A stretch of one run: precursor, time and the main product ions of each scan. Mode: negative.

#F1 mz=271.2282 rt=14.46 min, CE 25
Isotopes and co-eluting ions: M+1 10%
97.4778 / 0.21
209.1898 / 0.13
271.2274 / 1.00

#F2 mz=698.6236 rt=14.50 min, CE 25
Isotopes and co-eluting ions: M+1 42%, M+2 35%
97.4779 / 1.00
163.6962 / 0.98
246.4349 / 0.69
333.7655 / 0.83

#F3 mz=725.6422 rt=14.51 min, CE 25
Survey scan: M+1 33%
92.0700 / 0.91
291.0038 / 0.90
672.2831 / 1.00
709.8162 / 0.92

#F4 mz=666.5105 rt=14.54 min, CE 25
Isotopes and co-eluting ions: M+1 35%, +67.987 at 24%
78.9572 / 0.16
82.0882 / 0.15
152.9949 / 0.45
176.1639 / 0.14
215.1949 / 0.12
241.2173 / 1.00
277.0960 / 0.12
280.9048 / 0.13
288.2939 / 0.30
377.2101 / 0.41
395.2209 / 0.16
424.2874 / 0.18
428.3463 / 0.14
505.2412 / 0.15
559.8290 / 0.15
666.5074 / 0.30

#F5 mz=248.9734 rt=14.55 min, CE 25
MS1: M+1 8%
112.9843 / 0.02
248.9732 / 1.00

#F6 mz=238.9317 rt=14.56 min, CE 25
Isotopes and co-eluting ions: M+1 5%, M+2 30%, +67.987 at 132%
93.0350 / 0.04
102.9555 / 1.00
112.9843 / 0.12
195.1394 / 0.07
197.2335 / 0.05

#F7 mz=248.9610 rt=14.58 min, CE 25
112.9844 / 1.00

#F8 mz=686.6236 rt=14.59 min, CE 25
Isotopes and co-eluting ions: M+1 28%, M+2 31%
89.8815 / 0.87
163.1098 / 0.89
378.2418 / 0.84
500.7999 / 1.00
545.0630 / 1.00

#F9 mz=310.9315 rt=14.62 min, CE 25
87.0590 / 0.05
146.9606 / 0.07
149.0965 / 0.20
154.9133 / 0.06
165.0748 / 0.05
174.9555 / 1.00
220.0939 / 0.06

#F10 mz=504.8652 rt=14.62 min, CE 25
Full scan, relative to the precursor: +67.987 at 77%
106.9352 / 0.48
127.9337 / 0.54
164.9266 / 1.00
174.0135 / 0.53
219.7875 / 0.54
273.0822 / 0.55
299.3116 / 0.51

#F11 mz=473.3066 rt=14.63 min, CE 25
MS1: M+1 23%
202.8109 / 1.00
352.8489 / 0.98
443.4586 / 0.99

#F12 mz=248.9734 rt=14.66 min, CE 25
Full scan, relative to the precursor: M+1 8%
112.9844 / 0.02
248.9732 / 1.00

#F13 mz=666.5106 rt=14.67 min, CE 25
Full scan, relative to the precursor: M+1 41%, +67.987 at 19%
78.9574 / 0.15
112.1526 / 0.13
116.0788 / 0.11
152.9949 / 0.34
241.2173 / 1.00
288.2943 / 0.41
377.2094 / 0.46
666.5045 / 0.21

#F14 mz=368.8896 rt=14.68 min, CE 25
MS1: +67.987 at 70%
129.0592 / 0.13
135.8552 / 0.12
154.1861 / 0.12
158.2016 / 0.15
164.9265 / 1.00
174.9554 / 0.40
187.1646 / 0.13
232.9147 / 0.17
295.2339 / 0.14
300.8811 / 0.13

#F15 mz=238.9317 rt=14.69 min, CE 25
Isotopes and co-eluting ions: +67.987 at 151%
102.9555 / 1.00
112.9841 / 0.07
132.0456 / 0.04
195.1386 / 0.05

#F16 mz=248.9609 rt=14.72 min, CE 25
112.9843 / 1.00

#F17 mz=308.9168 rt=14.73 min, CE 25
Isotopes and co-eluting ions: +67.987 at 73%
104.9526 / 1.00
112.9840 / 0.13
220.8534 / 0.12
249.3098 / 0.09
279.0894 / 0.10

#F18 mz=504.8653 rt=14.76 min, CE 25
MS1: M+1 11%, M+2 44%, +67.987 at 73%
164.9263 / 0.79
174.9556 / 0.94
232.9149 / 1.00
240.1373 / 0.59
250.1264 / 0.60
391.1762 / 0.77

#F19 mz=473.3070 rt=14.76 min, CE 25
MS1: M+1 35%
75.8815 / 0.89
160.9781 / 0.88
226.2849 / 1.00

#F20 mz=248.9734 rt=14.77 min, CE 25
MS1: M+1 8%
112.9844 / 0.03
248.9732 / 1.00

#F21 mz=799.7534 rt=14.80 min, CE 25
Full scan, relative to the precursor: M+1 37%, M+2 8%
194.1969 / 0.22
241.2168 / 1.00
363.1713 / 0.23
363.7285 / 0.25
498.4601 / 0.24
782.2222 / 0.23

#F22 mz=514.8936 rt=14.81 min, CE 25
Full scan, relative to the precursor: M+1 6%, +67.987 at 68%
95.9533 / 0.13
132.1147 / 0.12
168.1280 / 0.15
174.9552 / 1.00
187.8647 / 0.14
242.9436 / 0.44
259.7111 / 0.14
294.0199 / 0.15
337.2106 / 0.14
393.3388 / 0.15

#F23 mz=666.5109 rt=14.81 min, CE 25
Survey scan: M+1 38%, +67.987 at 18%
152.9947 / 0.52
241.2169 / 1.00
269.0856 / 0.12
288.2912 / 0.25
306.3589 / 0.13
377.2112 / 0.31
552.8062 / 0.13

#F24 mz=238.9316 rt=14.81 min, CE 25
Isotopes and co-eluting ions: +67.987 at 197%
85.0661 / 0.04
102.9555 / 1.00
112.9845 / 0.08
195.1385 / 0.07

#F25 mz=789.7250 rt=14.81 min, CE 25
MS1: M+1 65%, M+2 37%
79.9127 / 0.85
112.9118 / 0.90
194.1538 / 0.85
199.8508 / 0.97
227.1236 / 0.84
524.2858 / 0.90
528.2959 / 0.91
787.9152 / 1.00

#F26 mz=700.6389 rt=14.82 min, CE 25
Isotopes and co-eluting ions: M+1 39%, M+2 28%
77.9422 / 0.33
80.9533 / 0.34
271.2097 / 0.32
551.4493 / 0.30
575.7579 / 1.00

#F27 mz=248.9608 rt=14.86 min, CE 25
112.9844 / 1.00

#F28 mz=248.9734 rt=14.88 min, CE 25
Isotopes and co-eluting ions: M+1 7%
112.9844 / 0.02
248.9732 / 1.00

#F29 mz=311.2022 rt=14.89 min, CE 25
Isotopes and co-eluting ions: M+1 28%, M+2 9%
146.9605 / 0.10
149.0964 / 0.13
174.9553 / 0.69
195.0760 / 0.06
293.2121 / 0.07
311.1994 / 1.00

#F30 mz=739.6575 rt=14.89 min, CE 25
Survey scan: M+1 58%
236.1326 / 0.72
392.3399 / 0.67
512.3389 / 0.95
629.2341 / 0.76
695.2943 / 1.00

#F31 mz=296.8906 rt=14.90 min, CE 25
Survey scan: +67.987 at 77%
92.9267 / 1.00
102.9550 / 0.43
181.1843 / 0.10

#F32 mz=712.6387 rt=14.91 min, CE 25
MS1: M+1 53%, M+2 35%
145.1684 / 0.80
150.0094 / 1.00
376.4124 / 0.91
409.1199 / 0.90
444.2244 / 0.94

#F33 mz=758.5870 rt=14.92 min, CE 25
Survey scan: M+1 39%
78.9170 / 0.08
80.9155 / 1.00
85.2138 / 0.06
97.4753 / 0.09
97.4816 / 0.13
141.5256 / 0.07
607.6381 / 0.08

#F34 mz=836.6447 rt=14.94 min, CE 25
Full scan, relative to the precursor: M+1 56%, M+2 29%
83.9619 / 0.19
100.9321 / 0.37
115.9196 / 1.00
117.9162 / 0.18
119.1537 / 0.18
158.9746 / 0.67
242.1938 / 0.20
511.9020 / 0.27
656.8752 / 0.20

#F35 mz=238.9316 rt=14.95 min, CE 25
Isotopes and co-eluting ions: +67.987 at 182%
78.0189 / 0.04
97.0730 / 0.05
102.9555 / 1.00
112.9845 / 0.06
119.9918 / 0.04
195.1386 / 0.09

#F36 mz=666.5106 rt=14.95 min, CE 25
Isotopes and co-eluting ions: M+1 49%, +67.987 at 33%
78.9571 / 0.29
152.9951 / 0.50
241.2162 / 1.00
288.2948 / 0.31
377.2091 / 0.57
395.2213 / 0.17
459.7108 / 0.18
666.5084 / 0.36

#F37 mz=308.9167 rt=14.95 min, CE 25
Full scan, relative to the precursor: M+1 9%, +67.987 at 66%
104.9525 / 1.00
112.9842 / 0.12
257.2375 / 0.10

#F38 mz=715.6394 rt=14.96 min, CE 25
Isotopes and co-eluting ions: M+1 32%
171.0083 / 0.39
214.2197 / 0.51
255.2335 / 0.57
416.8572 / 0.40
470.7771 / 0.38
575.5455 / 0.95
575.6231 / 1.00

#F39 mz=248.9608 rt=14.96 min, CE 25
112.9843 / 1.00

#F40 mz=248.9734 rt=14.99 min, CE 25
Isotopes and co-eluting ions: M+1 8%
112.9844 / 0.02
248.9731 / 1.00

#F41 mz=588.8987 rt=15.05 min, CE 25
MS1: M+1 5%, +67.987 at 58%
81.2749 / 0.17
88.8368 / 0.19
97.4798 / 0.23
112.9843 / 1.00
248.9599 / 0.54
250.0544 / 0.17

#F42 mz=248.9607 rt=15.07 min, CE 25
112.9844 / 1.00

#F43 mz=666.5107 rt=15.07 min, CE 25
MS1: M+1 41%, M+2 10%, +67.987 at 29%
78.9572 / 0.15
108.8894 / 0.10
152.9950 / 0.32
178.8294 / 0.11
216.2589 / 0.11
241.2171 / 1.00
288.2928 / 0.34
356.8970 / 0.12
377.2104 / 0.40
395.2203 / 0.17
522.7751 / 0.11
666.5118 / 0.20

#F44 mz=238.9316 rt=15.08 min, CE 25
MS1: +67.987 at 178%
78.0091 / 0.04
90.0411 / 0.04
102.9555 / 1.00
121.9999 / 0.04
195.1390 / 0.07
198.1001 / 0.04

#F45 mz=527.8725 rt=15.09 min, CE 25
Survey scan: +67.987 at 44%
93.6611 / 0.34
97.4809 / 0.44
119.9454 / 1.00
129.9740 / 0.42

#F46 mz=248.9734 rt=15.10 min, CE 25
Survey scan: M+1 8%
112.9843 / 0.02
248.9731 / 1.00

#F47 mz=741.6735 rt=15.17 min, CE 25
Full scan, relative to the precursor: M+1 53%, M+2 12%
129.9747 / 0.36
259.2530 / 0.25
289.8774 / 0.27
362.4449 / 0.27
369.4182 / 0.27
407.8452 / 0.26
575.7444 / 1.00
702.0302 / 0.29

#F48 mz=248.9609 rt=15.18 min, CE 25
112.9844 / 1.00

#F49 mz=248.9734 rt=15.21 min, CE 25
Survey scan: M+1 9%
112.9844 / 0.02
248.9732 / 1.00

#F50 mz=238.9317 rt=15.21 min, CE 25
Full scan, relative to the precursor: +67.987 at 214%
78.0300 / 0.04
102.9555 / 1.00
112.9842 / 0.11
176.7970 / 0.05
182.0359 / 0.05
195.1388 / 0.06
229.2886 / 0.04

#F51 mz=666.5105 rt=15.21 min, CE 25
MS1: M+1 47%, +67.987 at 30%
78.9572 / 0.25
122.1547 / 0.14
152.9949 / 0.60
203.9904 / 0.15
241.2175 / 1.00
288.2940 / 0.19
341.8818 / 0.15
377.2104 / 0.37
408.6556 / 0.15
533.6799 / 0.18
579.5560 / 0.18
616.3006 / 0.16
666.5082 / 0.35

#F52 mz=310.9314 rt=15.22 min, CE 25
81.2393 / 0.05
97.4777 / 0.07
149.0966 / 0.26
174.9555 / 1.00
208.2768 / 0.06

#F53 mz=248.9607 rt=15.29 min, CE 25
112.9844 / 1.00

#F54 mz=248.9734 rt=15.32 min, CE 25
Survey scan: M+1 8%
112.9844 / 0.02
248.9732 / 1.00

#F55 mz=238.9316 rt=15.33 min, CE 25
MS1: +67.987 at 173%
102.9554 / 1.00
112.9843 / 0.07
195.1391 / 0.09
216.0686 / 0.04

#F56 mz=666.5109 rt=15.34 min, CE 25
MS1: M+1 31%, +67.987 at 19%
78.9573 / 0.18
119.1012 / 0.15
120.9792 / 0.14
125.8478 / 0.14
133.1568 / 0.13
152.9953 / 0.49
188.0079 / 0.14
241.2173 / 1.00
288.2925 / 0.22
377.2126 / 0.38

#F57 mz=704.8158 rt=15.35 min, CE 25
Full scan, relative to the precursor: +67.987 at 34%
80.0077 / 0.37
92.9261 / 0.40
102.9555 / 0.53
131.0173 / 0.36
150.1211 / 0.40
187.0869 / 0.35
228.9024 / 1.00
257.9699 / 0.38
286.7086 / 0.40
296.8902 / 0.61

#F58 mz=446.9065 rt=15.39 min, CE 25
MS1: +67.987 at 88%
174.9559 / 1.00
242.9438 / 0.34
318.4918 / 0.18
383.8551 / 0.21

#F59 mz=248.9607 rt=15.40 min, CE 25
112.9843 / 1.00

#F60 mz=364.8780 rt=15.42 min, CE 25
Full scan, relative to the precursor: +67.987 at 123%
81.0680 / 0.30
87.9383 / 0.33
92.9262 / 0.65
102.9549 / 1.00
115.0561 / 0.30
233.0754 / 0.26

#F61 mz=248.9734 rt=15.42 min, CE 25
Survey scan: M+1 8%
112.9844 / 0.02
248.9732 / 1.00

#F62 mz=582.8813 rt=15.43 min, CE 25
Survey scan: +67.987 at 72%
174.9554 / 0.61
242.9435 / 1.00
425.4970 / 0.46

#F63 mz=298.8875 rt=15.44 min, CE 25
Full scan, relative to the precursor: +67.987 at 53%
94.9235 / 1.00
102.9552 / 0.41
104.9521 / 0.16
279.8049 / 0.19

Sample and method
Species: Homo sapiens
Acquired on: Thermo Q Exactive Orbitrap
This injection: blank injection
Material: renal cancer cells
Strain: RCC4
Method: negative ion mode
Medium: DMEM with 10% fetal bovine serum
Genotype: control shRNA (shNC)
Extract: methanol-chloroform lipid extraction
Data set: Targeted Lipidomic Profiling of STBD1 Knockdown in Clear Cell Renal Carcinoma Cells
